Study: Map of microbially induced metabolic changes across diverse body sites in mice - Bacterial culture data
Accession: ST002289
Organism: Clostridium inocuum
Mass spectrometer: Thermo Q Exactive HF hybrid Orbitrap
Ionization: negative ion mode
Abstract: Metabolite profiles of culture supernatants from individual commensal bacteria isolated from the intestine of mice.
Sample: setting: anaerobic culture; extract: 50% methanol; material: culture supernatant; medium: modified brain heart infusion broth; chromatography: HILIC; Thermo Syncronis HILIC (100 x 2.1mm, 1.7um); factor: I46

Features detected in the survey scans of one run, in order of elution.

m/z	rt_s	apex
455.260	521	1.4e4
117.919	522	6.5e4
145.931	522	5.5e4
129.936	522	5.4e4
469.276	522	5.3e4
114.988	522	4.3e4
226.965	522	3.4e4
128.928	522	3.2e4
260.124	522	2.4e4
460.221	522	1.6e4
303.166	522	1.6e4
174.933	522	1.3e4
163.897	522	1.3e4
102.988	522	1.2e4
189.920	522	1.1e4
289.032	522	1.1e4
83.930	522	1.1e4
102.932	522	7.6e4
142.928	522	6.9e4
174.925	522	2.2e4
97.931	522	2.1e4
217.118	522	2.0e4
157.967	522	2.0e4
183.933	522	1.5e4
160.935	522	1.5e4
245.946	522	1.4e4
521.736	522	1.3e4
202.957	522	1.2e4
373.182	522	1.1e4
274.139	523	1.1e5
361.171	523	2.7e4
302.145	523	2.6e4
345.176	523	2.6e4
540.169	523	1.3e4
269.088	523	1.1e4
301.161	524	6.6e4
273.155	524	4.4e4
331.161	524	3.7e4
492.292	524	1.2e4
621.198	525	2.6e4
210.949	525	1.8e4
228.063	525	1.4e4
414.281	525	1.3e4
292.922	525	8.5e4
229.936	525	8.4e4
216.927	525	7.9e4
347.155	525	6.2e4
226.829	525	4.6e4
243.930	525	4.2e4
296.818	525	3.9e4
203.103	525	3.3e4
395.239	525	3.1e4
237.896	525	2.5e4
180.930	525	2.3e4
260.124	525	2.2e4
382.074	525	2.1e4
314.904	525	2.0e4
80.963	525	1.9e4
386.275	525	1.9e4
179.884	525	1.6e4
186.933	525	1.6e4
390.868	525	1.5e4
119.975	525	1.5e4
186.964	525	1.4e4
198.917	525	1.3e4
132.946	525	1.3e4
157.930	525	1.2e4
254.980	525	1.1e4
147.029	526	9.6e4
198.892	526	5.5e4
287.993	526	3.8e4
188.941	526	3.8e4
133.014	526	3.0e4
241.891	526	2.3e4
224.881	526	2.0e4
185.946	526	2.0e4
117.019	526	1.7e4
251.876	526	1.4e4
333.998	526	1.4e4
330.869	526	1.3e4
112.040	527	8.4e4
208.916	527	8.2e4
132.867	527	7.9e4
88.988	527	7.8e4
190.017	527	7.1e4
137.035	527	5.6e4
134.864	527	5.3e4
278.897	527	5.3e4
259.021	527	4.6e4
216.853	527	4.0e4
134.865	527	3.7e4
161.045	527	3.4e4
402.197	527	2.5e4
129.019	527	1.9e4
224.802	527	1.8e4
504.145	527	1.4e4
306.967	527	1.3e4
180.921	527	1.3e4
277.031	527	1.1e4
270.930	527	1.1e4
61.988	528	1.0e5
178.948	528	8.2e4
165.018	528	8.2e4
251.912	528	7.7e4
296.064	528	5.4e4
242.942	528	3.9e4
304.912	528	3.6e4
149.045	528	3.2e4
550.188	528	2.6e4
515.317	528	2.3e4
215.066	528	1.9e4
549.177	528	1.9e4
647.270	528	1.8e4
503.208	528	1.6e4
248.908	528	1.5e4
177.040	528	1.3e4
403.134	528	1.2e4
400.266	528	1.1e4
275.123	528	7.1e4
96.951	528	2.1e4
282.156	529	9.6e4
362.049	529	2.0e4
195.905	529	1.3e4
171.910	530	6.6e4
114.933	530	4.3e4
100.914	530	1.5e4
289.114	530	1.3e4
117.928	531	8.6e4
301.198	531	2.0e4
273.192	531	2.7e4
516.230	531	2.5e4
134.865	532	1.8e4
203.928	532	1.6e4
116.071	533	1.8e4
146.927	533	1.1e4
530.292	534	1.9e4
188.949	534	3.1e4
243.967	535	1.0e5
100.914	535	2.2e4
273.977	535	2.1e4
115.897	535	1.9e4
202.957	535	1.4e4
145.931	537	4.3e4
245.946	537	1.6e4
132.867	538	9.0e4
134.864	538	5.7e4
578.686	538	3.6e4
134.865	538	3.3e4
331.106	538	2.4e4
224.802	538	2.1e4
136.862	538	1.8e4
173.962	538	1.5e4
100.926	539	5.3e4
102.937	539	2.0e4
157.967	539	1.9e4
146.927	539	1.9e4
172.946	539	1.9e4
100.952	540	2.1e4
193.926	543	1.9e4
100.926	544	6.2e4
160.935	546	1.8e4
83.930	546	1.5e4
144.955	546	1.1e4
183.933	548	6.2e4
97.931	548	3.1e4
331.106	548	2.2e4
114.934	549	3.4e4
116.035	549	2.9e4
145.926	549	2.1e4
171.910	549	1.9e4
100.926	550	6.0e4
102.932	551	9.8e4
100.914	551	2.3e4
115.897	551	2.0e4
100.926	553	6.1e4
146.921	553	5.9e4
331.106	554	2.0e4
129.936	555	3.1e4
146.927	555	1.9e4
144.891	556	1.2e4
142.928	556	1.0e5
101.924	556	1.6e4
100.952	557	2.3e4
115.943	557	1.9e4
158.900	557	1.3e4
119.924	558	1.6e4
100.926	559	6.6e4
331.106	560	2.1e4
115.943	560	1.9e4
100.926	561	6.7e4
192.928	561	4.0e4
117.924	561	2.3e4
114.934	562	3.4e4
115.897	562	1.9e4
286.094	562	1.2e4
174.925	562	1.3e4
331.106	563	2.0e4
100.926	564	6.5e4
189.920	565	3.1e4
179.055	568	3.0e4
